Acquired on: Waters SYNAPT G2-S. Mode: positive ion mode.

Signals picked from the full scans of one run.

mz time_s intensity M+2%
172.077 173 1.7e3 -
201.164 173 1.5e3 -
225.149 173 9.7e2 -
159.081 173 6.5e2 -
145.066 176 2.2e3 -
159.118 176 1.4e3 -
279.092 176 1.1e3 -
249.075 176 1.1e3 -
175.076 176 8.8e2 -
249.147 176 8.4e2 -
223.133 180 1.6e3 -
297.131 180 7.8e2 -
195.087 180 6.2e2 -
333.129 180 5.6e2 -
471.220 184 2.4e3 -
295.189 184 1.8e3 -
359.131 184 1.7e3 -
297.113 184 1.1e3 -
328.177 184 9.0e2 -
231.063 184 7.4e2 -
307.153 184 6.4e2 -
421.110 188 1.9e3 -
199.148 188 1.3e3 -
231.104 188 4.9e2 -
469.168 193 2.3e3 -
399.164 193 1.5e3 -
467.154 193 1.5e3 -
211.131 193 1.4e3 -
217.123 193 8.5e2 -
141.070 193 5.9e2 -
182.058 193 4.9e2 -
323.157 196 1.6e3 -
467.186 196 1.4e3 -
395.133 196 1.0e3 -
187.076 196 1.0e3 -
357.189 196 5.2e2 -
325.161 196 4.8e2 -
309.080 196 4.0e2 -
141.983 196 3.9e2 -
107.050 201 2.3e3 -
177.091 201 2.2e3 -
313.112 201 1.4e3 -
252.124 201 1.4e3 -
337.160 201 1.2e3 -
316.120 201 5.9e2 -
411.236 201 4.2e2 -
295.095 204 2.3e3 -
173.133 204 2.2e3 -
203.070 204 1.7e3 -
219.138 204 1.7e3 -
173.096 204 1.5e3 -
279.119 204 9.3e2 -
217.105 204 9.3e2 -
261.111 204 7.1e2 -
231.139 204 5.1e2 -
227.072 204 3.5e2 -
287.147 208 2.0e3 -
473.199 208 1.8e3 -
293.173 208 1.4e3 -
146.061 208 1.3e3 -
306.168 208 4.0e2 -
229.141 213 1.7e3 -
291.122 213 1.4e3 -
259.096 213 8.5e2 -
282.221 213 3.6e2 -
449.178 216 2.4e3 -
123.081 216 2.1e3 -
164.071 216 2.0e3 -
250.111 216 1.6e3 -
193.052 216 1.5e3 -
219.064 216 1.5e3 -
233.154 216 1.4e3 -
215.142 216 6.1e2 -
251.164 216 4.5e2 -
236.173 216 3.8e2 -
447.196 221 2.1e3 -
309.168 221 1.1e3 -
371.168 221 1.0e3 -
317.136 221 9.1e2 -
448.253 221 8.9e2 -
139.989 221 8.4e2 -
277.145 221 5.0e2 -
294.138 221 3.9e2 -
153.055 224 1.7e3 -
447.125 224 1.7e3 -
285.131 224 6.9e2 -
245.093 224 6.5e2 -
333.145 224 4.1e2 -
305.137 229 2.1e3 -
267.157 229 1.6e3 -
149.060 229 9.7e2 -
181.123 229 6.0e2 -
149.097 233 2.3e3 -
203.107 233 1.7e3 -
173.079 233 1.1e3 -
221.117 233 1.1e3 -
307.151 233 8.6e2 -
115.965 233 8.6e2 -
181.072 233 6.0e2 -
326.199 233 5.9e2 -
192.922 233 3.9e2 -
175.077 233 2.5e2 -
240.121 236 1.9e3 -
313.161 236 1.4e3 -
209.154 236 1.4e3 -
401.141 236 1.3e3 -
223.907 236 7.5e2 -
279.096 236 7.0e2 -
273.113 236 5.8e2 -
131.951 236 4.0e2 -
443.154 241 2.3e3 -
405.114 241 1.8e3 -
497.127 241 1.4e3 -
167.108 241 1.4e3 -
379.137 241 1.4e3 -
277.142 241 9.0e2 -
279.157 241 5.2e2 -
237.149 241 4.9e2 -
137.060 244 1.9e3 -
421.112 244 1.1e3 -
215.108 244 1.1e3 -
361.142 244 1.0e3 -
275.091 244 6.7e2 -
217.085 244 5.7e2 -
291.118 244 4.8e2 -
192.949 244 4.4e2 -
269.136 249 2.1e3 -
199.181 249 8.3e2 -
189.091 253 2.3e3 -
287.087 253 1.2e3 -
289.106 253 9.8e2 -
271.151 253 8.8e2 -
154.966 253 5.7e2 -
129.071 253 4.9e2 -
140.069 257 2.3e3 -
431.132 257 1.4e3 -
315.198 257 4.7e2 -
453.175 257 4.4e2 -
101.941 257 3.9e2 -
399.165 261 2.3e3 -
133.065 261 1.8e3 -
151.076 261 1.3e3 -
294.141 261 1.2e3 -
182.058 261 1.1e3 -
281.100 261 8.4e2 -
124.956 261 3.3e2 -
423.126 264 1.7e3 -
457.204 264 1.2e3 -
151.923 264 9.9e2 -
455.188 264 7.9e2 -
117.960 264 2.7e2 -
221.115 269 1.1e3 -
413.142 273 2.0e3 -
344.244 273 1.4e3 -
237.110 273 1.2e3 -
193.086 273 8.6e2 -
337.162 273 6.2e2 -
339.177 273 4.1e2 -
199.021 277 2.3e3 -
128.063 277 2.2e3 -
211.112 277 2.1e3 -
183.117 277 2.1e3 -
131.086 277 1.9e3 -
157.102 277 1.8e3 -
213.128 277 1.8e3 -
187.112 277 1.8e3 -
109.102 277 1.8e3 -
145.063 277 1.6e3 -
235.096 277 1.6e3 -
159.081 277 1.6e3 -
189.127 277 1.5e3 -
173.097 277 1.5e3 -
161.096 277 1.3e3 -
171.117 277 1.2e3 -
141.071 277 1.1e3 -
169.101 277 1.1e3 -
207.138 277 1.1e3 -
173.132 277 1.0e3 -
263.127 277 9.2e2 -
203.143 277 8.9e2 -
229.156 277 8.6e2 -
155.086 277 8.2e2 -
185.133 277 7.9e2 -
109.066 277 7.1e2 -
152.062 277 6.4e2 -
165.071 277 5.7e2 -
121.065 277 5.5e2 -
139.076 277 4.8e2 -
110.976 277 4.6e2 -
451.155 281 2.3e3 -
469.204 281 2.1e3 -
195.138 281 1.8e3 -
175.112 281 1.7e3 -
460.104 281 1.6e3 -
232.996 281 6.5e2 -
435.122 281 3.1e2 -
453.168 281 3.1e2 -
407.129 286 1.9e3 -
233.153 286 9.7e2 -
429.114 286 4.7e2 -
145.930 286 4.2e2 -
297.167 289 9.7e2 -
142.967 289 7.4e2 -
486.234 289 5.9e2 -
110.009 289 4.4e2 -
229.123 293 1.8e3 -
273.111 293 1.4e3 -
545.283 293 4.2e2 -
177.091 293 1.9e2 -
197.082 297 1.8e3 -
165.091 297 1.8e3 -
131.951 297 5.9e2 -
201.957 297 4.9e2 -
179.064 297 3.9e2 -
453.209 301 1.1e3 -
356.243 301 1.1e3 -
207.110 301 6.9e2 -
209.940 301 5.5e2 -
116.976 301 5.3e2 -
237.936 301 4.6e2 -
102.013 301 3.1e2 -
214.918 301 3.1e2 -
383.133 305 1.5e3 -
236.939 305 9.9e2 -
345.178 305 9.3e2 -
120.081 305 4.0e2 -
221.162 305 2.3e2 -
171.100 305 2.3e2 -
151.076 309 2.0e3 -
373.146 309 1.5e3 -
158.962 309 9.6e2 -
159.957 309 8.0e2 -
114.972 309 6.1e2 -
307.861 309 4.1e2 -
278.102 309 3.8e2 -
166.095 309 3.2e2 -
252.129 309 3.1e2 -
391.134 314 2.4e3 -
311.150 314 1.9e3 -
245.117 314 1.6e3 -
121.102 314 1.5e3 -
268.911 314 1.2e3 -
311.084 314 9.7e2 -
263.128 314 9.6e2 -
167.107 314 8.3e2 -
112.956 314 7.9e2 -
429.237 314 7.8e2 -
185.115 314 4.0e2 -
501.100 317 2.2e3 -
194.118 317 7.1e2 -
144.993 317 6.4e2 -
303.120 317 4.0e2 -
193.917 317 3.2e2 -
409.182 320 1.6e3 -
190.934 320 1.6e3 -
141.959 320 1.1e3 -
471.221 320 5.4e2 -
250.901 320 5.0e2 -
192.949 320 4.8e2 -
262.857 320 2.4e2 -
218.929 325 9.4e2 -
208.944 325 8.3e2 -
130.967 325 7.7e2 -
245.895 325 6.6e2 -
191.941 325 6.3e2 -
167.918 325 6.2e2 -
209.928 325 4.8e2 -
233.079 329 2.3e3 -
383.133 329 2.2e3 -
429.173 329 1.9e3 -
318.228 329 1.6e3 -
126.972 329 1.0e3 -
275.168 329 9.7e2 -
149.060 329 7.6e2 -
136.932 329 6.0e2 -
317.211 329 4.5e2 -
213.922 329 4.2e2 -
249.147 329 3.8e2 -
153.067 329 2.0e2 -
433.182 333 2.3e3 -
239.060 333 1.1e3 -
125.987 333 1.1e3 -
149.024 333 7.4e2 -
153.022 333 5.5e2 -
245.076 337 1.2e3 -
267.059 337 3.6e2 -
282.221 337 3.3e2 -
137.097 342 1.3e3 -
331.209 342 8.9e2 -
177.055 342 8.4e2 -
117.935 342 8.4e2 -
693.113 342 7.6e2 -
107.050 342 6.0e2 -
192.923 342 3.4e2 -
370.222 345 2.4e3 -
181.933 345 4.1e2 -
199.181 345 3.9e2 -
517.498 345 3.0e2 -
407.130 349 1.6e3 -
314.142 353 2.0e3 -
425.141 353 1.8e3 -
373.146 353 1.6e3 -
211.133 353 1.5e3 -
345.188 353 1.2e3 -
453.174 353 1.1e3 -
129.069 357 2.4e3 -
223.132 357 1.3e3 -
155.086 362 2.3e3 -
175.112 362 2.3e3 -
229.158 362 2.2e3 -
237.185 362 2.0e3 -
165.128 362 1.3e3 -
153.070 362 1.1e3 -
440.168 362 9.6e2 -
236.168 362 8.9e2 -
163.112 365 2.1e3 -
245.117 365 1.6e3 -
173.133 365 1.6e3 -
173.097 365 1.5e3 -
189.128 365 1.4e3 -
467.187 365 1.3e3 -
277.106 365 5.7e2 -
273.167 365 5.4e2 -
221.154 370 2.4e3 -
435.163 370 2.3e3 -
168.103 370 1.8e3 -
301.075 370 8.2e2 -
195.139 374 1.9e3 -
407.133 374 1.7e3 -
239.164 374 1.6e3 -
177.091 374 1.2e3 -
159.081 374 9.7e2 -
379.175 374 6.3e2 -
217.159 377 2.2e3 -
177.128 377 2.0e3 -
118.066 377 1.9e3 -
537.267 377 1.7e3 -
293.172 377 1.7e3 -
205.123 377 1.5e3 -
169.102 377 1.3e3 -
215.143 377 9.4e2 -
281.136 382 2.0e3 -
237.111 382 1.8e3 -
429.173 382 1.7e3 -
109.102 382 1.4e3 -
397.257 382 1.4e3 -
249.148 382 1.4e3 -
179.107 382 7.0e2 -
289.216 386 2.1e3 -
171.117 386 1.7e3 -
203.143 386 1.7e3 -
165.071 386 1.6e3 -
273.221 386 1.5e3 -
395.169 386 9.4e2 -
279.157 391 2.1e3 -
401.214 391 2.0e3 -
172.976 391 1.4e3 -
339.178 391 1.4e3 -
231.138 391 1.1e3 -
191.144 391 1.1e3 -
411.236 391 1.0e3 -
414.268 391 8.4e2 -
135.081 394 2.3e3 -
247.169 394 2.0e3 -
533.235 394 1.9e3 -
275.201 394 1.6e3 -
397.184 394 1.3e3 -
427.192 394 1.3e3 -
232.997 394 9.8e2 -
207.138 394 9.3e2 -
171.150 394 8.2e2 -
241.196 399 1.8e3 -
481.203 399 1.7e3 -
137.060 399 1.7e3 -
436.202 399 8.8e2 -
415.193 403 2.4e3 -
553.261 403 2.2e3 -
437.177 403 2.2e3 -
319.152 403 1.9e3 -
261.148 403 1.8e3 -
263.163 403 1.6e3 -
337.162 403 1.1e3 -
277.179 403 1.1e3 -
291.158 403 9.5e2 -
333.169 403 7.7e2 -
377.229 406 2.0e3 -
323.186 406 1.8e3 -
409.220 406 1.5e3 -
353.157 406 1.5e3 -
303.159 406 1.2e3 -
351.215 406 8.8e2 -
193.122 411 2.4e3 -
353.247 411 2.2e3 -
483.219 411 1.6e3 -
249.185 411 1.4e3 -
251.164 411 1.3e3 -
315.195 411 7.4e2 -
335.182 411 6.5e2 -
393.224 415 2.1e3 -
321.167 415 2.1e3 -
